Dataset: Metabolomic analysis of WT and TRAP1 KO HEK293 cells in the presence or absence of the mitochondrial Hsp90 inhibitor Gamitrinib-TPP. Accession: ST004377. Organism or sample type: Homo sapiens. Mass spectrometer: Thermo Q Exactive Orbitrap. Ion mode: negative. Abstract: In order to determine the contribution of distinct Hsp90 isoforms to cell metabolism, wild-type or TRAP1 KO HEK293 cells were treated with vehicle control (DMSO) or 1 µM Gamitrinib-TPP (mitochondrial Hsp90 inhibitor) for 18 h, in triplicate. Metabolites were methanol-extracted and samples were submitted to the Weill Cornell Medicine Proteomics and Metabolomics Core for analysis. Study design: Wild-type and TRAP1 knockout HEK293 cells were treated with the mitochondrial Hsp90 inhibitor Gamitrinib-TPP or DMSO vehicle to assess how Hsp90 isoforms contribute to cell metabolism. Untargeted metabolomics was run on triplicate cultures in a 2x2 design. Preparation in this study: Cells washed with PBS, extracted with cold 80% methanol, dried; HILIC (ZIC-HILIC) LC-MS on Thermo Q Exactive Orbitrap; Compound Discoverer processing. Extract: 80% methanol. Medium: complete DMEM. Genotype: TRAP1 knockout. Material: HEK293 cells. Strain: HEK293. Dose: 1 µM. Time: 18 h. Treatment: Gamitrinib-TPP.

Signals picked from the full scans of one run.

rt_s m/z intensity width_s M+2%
657 152.884 4.0e5 17 -
657 306.077 3.8e5 27 -
657 150.887 3.8e5 17 -
658 131.046 1.5e7 8 1
658 96.970 8.3e6 5 37
658 89.024 3.8e6 25 -
658 113.036 1.2e6 11 -
658 282.065 8.8e5 8 -
658 114.020 8.2e5 42 -
658 318.042 6.1e5 7 40
658 167.023 4.4e5 8 -
658 268.801 3.5e5 11 -
661 130.957 3.1e6 19 -
661 132.954 1.2e6 12 -
662 141.017 3.3e6 14 -
663 305.045 1.2e6 22 -
665 698.088 3.4e5 11 36
666 307.115 5.2e6 23 2
666 74.025 1.8e6 16 -
666 187.072 3.2e5 17 -
667 89.024 3.7e6 14 -
667 129.056 5.3e5 73 -
667 662.108 4.9e5 14 -
668 75.009 6.3e5 205 -
670 104.035 3.5e6 6 -
670 214.049 4.9e5 27 -
672 141.017 4.6e6 10 -
673 116.973 3.8e5 58 -
675 161.994 8.9e5 12 33
676 104.035 4.5e6 11 -
677 286.912 1.6e6 20 -
677 278.001 1.2e6 13 -
677 232.925 4.4e5 19 -
677 231.060 4.3e5 8 -
677 186.038 3.5e5 9 -
680 172.958 1.5e6 20 -
680 236.078 7.8e5 15 -
680 174.088 4.6e5 14 -
680 156.991 3.3e5 28 -
681 664.124 5.0e5 12 5
682 328.115 4.3e5 10 -
684 266.088 8.8e5 12 -
685 194.906 4.7e5 26 -
685 205.072 3.5e5 27 -
686 321.088 3.6e5 16 -
687 328.059 1.6e6 18 5
687 304.061 3.7e5 12 -
688 635.148 5.5e5 12 13
688 272.089 4.1e5 14 -
690 306.077 6.8e7 14 4
690 613.166 9.3e5 11 11
690 489.143 4.0e5 14 -
691 242.080 7.0e6 18 -
691 155.002 4.6e6 44 -
691 168.043 3.6e6 17 -
691 218.036 4.7e5 16 32
692 89.024 3.6e6 24 -
692 87.020 5.2e5 145 -
693 114.020 6.8e5 13 -
693 97.041 6.5e5 52 -
693 92.025 5.2e5 445 -
694 146.046 1.8e8 6 -
694 102.056 8.1e5 6 -
696 154.028 4.9e5 20 -
696 475.112 3.1e5 13 -
697 112.986 7.9e5 24 -
697 146.092 4.8e5 4 -
699 87.009 1.2e6 22 -
699 146.093 5.2e5 14 -
699 146.001 4.1e5 11 -
700 147.043 1.0e6 14 -
700 228.049 8.6e5 18 -
700 101.024 7.9e5 15 -
700 329.112 7.3e5 15 -
700 115.040 6.9e5 9 -
702 146.046 2.6e8 12 1
702 128.035 1.5e7 18 -
702 315.081 3.7e6 14 -
702 102.056 1.3e6 12 -
702 168.028 1.1e6 18 -
702 308.099 9.5e5 9 -
702 166.018 7.9e5 13 -
702 293.099 4.7e5 15 -
703 286.060 1.3e7 15 4
703 143.108 5.6e5 33 -
703 455.096 4.1e5 11 -
704 337.063 9.2e5 16 -
704 331.055 3.0e5 15 -
705 129.039 7.2e5 10 -
705 316.085 4.0e5 13 -
706 320.011 1.1e6 18 7
706 101.024 8.2e5 12 -
707 129.056 5.2e5 453 -
710 301.065 8.2e5 10 -
710 160.062 3.8e5 13 -
711 114.020 8.6e5 10 -
711 218.067 6.2e5 14 -
712 75.009 6.0e5 38 -
712 305.996 4.9e5 12 -
712 194.906 4.6e5 35 -
